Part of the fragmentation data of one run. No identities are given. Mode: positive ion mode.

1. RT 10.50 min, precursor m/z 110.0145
strong (>30%): 86.9966 96.0028
medium (5-30%): 96.9999 99.0070 99.9395 105.0065
weak (<5%): 77.9910 85.9984 95.0093 110.0117

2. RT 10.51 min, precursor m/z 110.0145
strong (>30%): 86.9971 96.0029
medium (5-30%): 77.9910 105.0124
weak (<5%): 85.9992 90.9411 99.9416

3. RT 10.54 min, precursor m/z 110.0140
strong (>30%): 86.9970 96.0030
medium (5-30%): 77.9919 86.0009 95.0056 98.0050 99.0095 100.0108 105.0079

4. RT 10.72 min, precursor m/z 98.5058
strong (>30%): 86.9952 96.0033
medium (5-30%): 77.9931 85.9987 87.1198 88.9467 91.9599 97.0023

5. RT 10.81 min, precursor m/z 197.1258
strong (>30%): 197.1269
medium (5-30%): 124.1068 136.0698 154.0697 156.9641 169.1273 174.9698
weak (<5%): 95.0766 100.0673 112.0176 140.9453 153.0540 154.9650 155.0727 169.0150 170.1351 173.8071 180.0927

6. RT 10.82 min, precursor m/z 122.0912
strong (>30%): 105.0640 122.0909
medium (5-30%): 94.0587 108.5276

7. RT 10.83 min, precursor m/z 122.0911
strong (>30%): 105.0630
medium (5-30%): 79.0421 88.0159 88.9455 106.0710 107.0055 119.0296 122.0927
weak (<5%): 79.0087 110.9710

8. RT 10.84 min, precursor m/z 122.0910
strong (>30%): 105.0637
medium (5-30%): 97.0015 99.9418 105.0307 105.9266 122.0914
weak (<5%): 95.0399 103.0501 107.0058 119.0378

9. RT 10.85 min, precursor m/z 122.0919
strong (>30%): 105.0642
medium (5-30%): 79.0473 80.0388 100.0285 103.0463 106.0673 122.0891
weak (<5%): 118.9596

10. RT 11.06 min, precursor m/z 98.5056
strong (>30%): 86.9959 96.0024
medium (5-30%): 90.9385 95.0038

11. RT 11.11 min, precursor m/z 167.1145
strong (>30%): 84.9518 167.1158
medium (5-30%): 74.9225 86.9508 97.0098 97.9602 102.9459 102.9654 109.0705 125.9812 139.1171 143.9899

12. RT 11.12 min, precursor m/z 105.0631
strong (>30%): 105.0626
medium (5-30%): 79.0460 90.0122 92.0121

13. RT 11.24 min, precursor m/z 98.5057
strong (>30%): 86.9967 96.0034

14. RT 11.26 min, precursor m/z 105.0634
strong (>30%): 105.0635
medium (5-30%): 77.0295 98.0265 103.0486

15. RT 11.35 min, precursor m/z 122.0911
strong (>30%): 105.0629
medium (5-30%): 79.0458 106.0663 122.0919
weak (<5%): 99.9364 100.9301 106.0308 109.0280

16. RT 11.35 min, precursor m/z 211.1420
strong (>30%): 211.1412
medium (5-30%): 86.0893 154.0717 183.1485 184.1504
weak (<5%): 114.0899 125.9789 127.0773 134.0585 138.1217 149.9366 153.0676 167.1543 169.0687 194.1304 194.9053 208.0356

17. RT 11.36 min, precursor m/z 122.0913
strong (>30%): 105.0626
medium (5-30%): 79.0476 88.0122 94.0519 106.0644 115.9355 122.0919
weak (<5%): 103.0516

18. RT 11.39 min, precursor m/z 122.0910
strong (>30%): 105.0644
medium (5-30%): 103.0509 122.0871
weak (<5%): 104.0498

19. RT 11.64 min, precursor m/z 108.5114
strong (>30%): 86.9975 105.0086
medium (5-30%): 85.9966 90.9426 95.0014 96.0001 97.0036

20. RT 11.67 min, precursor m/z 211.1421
strong (>30%): 211.1429
medium (5-30%): 86.0884 98.0516 162.9657 183.1455
weak (<5%): 74.9266 109.0473 114.0862 127.0749 138.1237 150.1247 151.0977 154.0707 168.1702 169.0784 184.1440 193.9789 194.1167

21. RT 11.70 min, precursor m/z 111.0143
strong (>30%): 86.9975 87.9969 96.0025 97.0053 106.0081
medium (5-30%): 77.9924 87.0148 99.0044 109.0135 111.0135

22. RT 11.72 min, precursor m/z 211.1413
strong (>30%): 211.1403
medium (5-30%): 86.0901 98.0564 108.0407 114.0859 138.1238 140.0667 154.0625 183.1501
weak (<5%): 155.1460

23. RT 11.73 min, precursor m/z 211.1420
strong (>30%): 211.1420
medium (5-30%): 98.0572 115.0939 126.0845 154.0672 183.1446 195.1081
weak (<5%): 86.0871 183.1240

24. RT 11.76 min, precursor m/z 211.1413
strong (>30%): 211.1405
medium (5-30%): 81.0257 86.0888 98.0501 138.1226 183.1491
weak (<5%): 82.9364 100.0717 108.0494 114.0848 135.1059 151.0981 154.0623 160.1261 170.0859 171.1110

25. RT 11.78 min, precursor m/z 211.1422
strong (>30%): 211.1403
medium (5-30%): 81.0237 84.0752 86.0889 98.0562 114.0870 138.1198 154.0794 154.1180 183.1439
weak (<5%): 154.0708 170.1828

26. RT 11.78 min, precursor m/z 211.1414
strong (>30%): 211.1418
medium (5-30%): 86.0894 97.0562 98.0533
weak (<5%): 126.0643 137.0906 154.0718 165.1543 167.1522 183.1441 187.0791 193.0989

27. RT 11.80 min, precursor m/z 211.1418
strong (>30%): 211.1408
medium (5-30%): 86.0862 127.0794 138.1235 154.0674 155.1497 156.0838
weak (<5%): 87.0901 183.1645

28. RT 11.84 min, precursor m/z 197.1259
strong (>30%): 197.1275
medium (5-30%): 112.0200 124.1063 154.0489 169.1263
weak (<5%): 120.9560 121.0925 180.0052

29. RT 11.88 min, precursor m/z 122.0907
strong (>30%): 105.0637
medium (5-30%): 88.9956 106.0690 106.8857 122.0916
weak (<5%): 80.9398

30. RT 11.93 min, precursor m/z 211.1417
strong (>30%): 211.1438
medium (5-30%): 86.0907 87.0939 98.0506 114.0858 138.1256 155.1560 183.1527
weak (<5%): 181.0928

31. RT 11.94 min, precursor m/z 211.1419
strong (>30%): 86.0909 211.1417
medium (5-30%): 76.0325 82.9346 83.0339 97.0570 98.0497 183.1471

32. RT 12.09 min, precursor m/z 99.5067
strong (>30%): 87.9979 97.0029 98.0021
medium (5-30%): 78.9915 86.9980 96.0037 97.1234

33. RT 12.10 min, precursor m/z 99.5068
strong (>30%): 96.0032 97.0041 98.0023
medium (5-30%): 76.9248 86.9977 87.9964

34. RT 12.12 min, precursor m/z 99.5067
strong (>30%): 87.9989 97.0042
medium (5-30%): 74.9297 86.9999 88.9951 89.0187 90.9423 96.0053 98.0032

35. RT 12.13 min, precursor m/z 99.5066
strong (>30%): 86.9982 96.0009 97.0031
medium (5-30%): 77.9925 87.9985 88.0192 88.0906 98.0013
weak (<5%): 97.0327 97.0514 97.1276

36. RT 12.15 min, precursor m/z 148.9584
strong (>30%): 116.9649 148.9603
medium (5-30%): 93.9485 102.9635 117.9696 130.0258

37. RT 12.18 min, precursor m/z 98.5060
strong (>30%): 86.9965 96.0049 97.0042
medium (5-30%): 87.9971 90.9407 95.0055

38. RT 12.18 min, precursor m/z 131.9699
strong (>30%): 90.8980 97.0027 99.9886 107.9464 110.0096 111.0215 112.0064 113.9613 119.9451 120.0251
medium (5-30%): 84.0382 86.0878 90.9459 100.0048 106.0103 108.9076 116.9699 124.9575

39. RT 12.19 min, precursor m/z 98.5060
strong (>30%): 86.9967 96.0035
medium (5-30%): 77.9928 90.9378 95.0057 96.0458 97.0026

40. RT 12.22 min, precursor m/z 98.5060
strong (>30%): 86.9975 96.0033
medium (5-30%): 97.0047
weak (<5%): 78.9912 90.9409

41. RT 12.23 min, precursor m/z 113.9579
strong (>30%): 90.9403 113.9584
medium (5-30%): 90.0073 97.0628 100.9353 108.9537
weak (<5%): 90.9182 100.0037 107.9680

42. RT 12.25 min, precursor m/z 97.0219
strong (>30%): 86.9960
medium (5-30%): 85.9981 89.9932 90.9385 95.0826

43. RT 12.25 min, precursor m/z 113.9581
strong (>30%): 90.9418 113.9581
medium (5-30%): 88.9976 89.9423 92.9977 99.0065 100.9383 101.0137 108.9521
weak (<5%): 77.9132 89.9559 92.9431 99.9380

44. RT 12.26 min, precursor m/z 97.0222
strong (>30%): 86.9978
medium (5-30%): 95.0067

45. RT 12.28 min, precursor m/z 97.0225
strong (>30%): 86.9982
medium (5-30%): 76.9974 86.9579

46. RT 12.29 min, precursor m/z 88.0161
strong (>30%): 75.9377 84.0081 86.0017

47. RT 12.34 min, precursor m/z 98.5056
strong (>30%): 86.9964 96.0029
medium (5-30%): 81.0280 90.9364

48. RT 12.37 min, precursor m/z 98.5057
strong (>30%): 86.9980 96.0023
medium (5-30%): 86.0013 95.0052

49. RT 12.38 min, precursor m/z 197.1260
strong (>30%): 197.1260
medium (5-30%): 74.9278 98.0518 115.9507 130.9635 133.9619 136.1056 141.1339 148.8980 151.9747 154.0686 172.8474 173.0428 175.9825 179.0006 182.9737 190.9862 193.9857

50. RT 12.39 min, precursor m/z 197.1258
strong (>30%): 197.1267
medium (5-30%): 98.9692 116.9120 123.0894 126.1217 141.1355 154.0591 161.1377 167.0691 169.1315 182.0925 190.9507
weak (<5%): 74.9227 85.0575 109.0943 113.0660 133.9598 162.0740

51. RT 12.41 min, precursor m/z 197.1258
strong (>30%): 197.1262
medium (5-30%): 98.0550 98.9686 115.9490 124.1048 141.0193 142.9705 153.0245 153.0642 154.0673 158.0172 158.0583 164.0746 169.1039 172.9447 175.0560
weak (<5%): 118.9224 156.9684

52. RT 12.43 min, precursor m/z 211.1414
strong (>30%): 211.1425
medium (5-30%): 74.9230 84.0756 84.9539 98.0536 125.9795 149.9369 154.0241 154.0691 166.0010 183.1468 194.1109 208.8815
weak (<5%): 86.0930 88.9447 129.9277 131.9269 168.0653

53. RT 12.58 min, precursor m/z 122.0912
strong (>30%): 105.0634
medium (5-30%): 79.0516 90.9395 97.0189 106.0669 109.0326 115.9371 117.9548 122.0911
weak (<5%): 105.0378

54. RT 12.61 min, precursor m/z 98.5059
strong (>30%): 86.9987 96.0035
medium (5-30%): 87.4994 95.0136 95.6461 96.1741 98.5067
weak (<5%): 96.5026

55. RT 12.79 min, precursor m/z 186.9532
strong (>30%): 163.9322 181.9480
medium (5-30%): 84.9503 105.9348 123.9297 128.9424 136.9505 145.9199 146.9569 147.9664 148.9753 153.9532 161.0683 164.9415 173.0799 173.9801 181.0095 184.0822

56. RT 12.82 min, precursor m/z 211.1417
strong (>30%): 211.1413
medium (5-30%): 86.0879 98.0511
weak (<5%): 88.0121 125.9593 126.1392 128.9751 138.1223 140.9814 143.9860 149.0102 154.0649 155.1484 160.0216 183.1481 184.0128 184.9835 190.0316

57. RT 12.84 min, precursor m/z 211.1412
strong (>30%): 211.1412
medium (5-30%): 84.9536 86.0873 98.0525 114.0860 138.1223 140.1315 153.0455 154.0715 155.1467 183.1471 187.9646
weak (<5%): 116.9763 146.9922 164.1060 165.9973 167.1565 168.0835

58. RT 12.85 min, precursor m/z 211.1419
strong (>30%): 211.1418
medium (5-30%): 86.0896 138.1228 154.0689
weak (<5%): 116.9919 119.9517 125.9596 130.9939 137.0027 153.0614 165.0019 167.9708 170.9117 183.1402 184.0034 184.1383 201.0074 209.1186

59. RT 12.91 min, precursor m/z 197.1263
strong (>30%): 197.1257
medium (5-30%): 124.1090 124.9959 154.0701 169.1319
weak (<5%): 86.0526 100.0705 116.9228 120.9714 140.9471 153.0013 155.0257 164.8647 167.0548 170.0753 176.9691 180.0578 192.9324

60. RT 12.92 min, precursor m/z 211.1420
strong (>30%): 211.1421
medium (5-30%): 86.0904 146.0134 152.0188 154.0695 155.0676 183.1413
weak (<5%): 89.0513 98.0502 114.0841 121.0148 138.1254 151.0597 155.1488 168.9905 186.9361 188.9984 205.0069

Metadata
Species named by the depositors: Homo sapiens
Instrument: maXis
Run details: strain: Rothia mucilaginosa CC87LB; extract: SPE, 100% methanol elution; setting: aerobic; medium: tryptic soy broth; method: C18 reverse phase, positive ESI, maXis Impact HD; material: culture supernatant
Title: HMP cultures full set
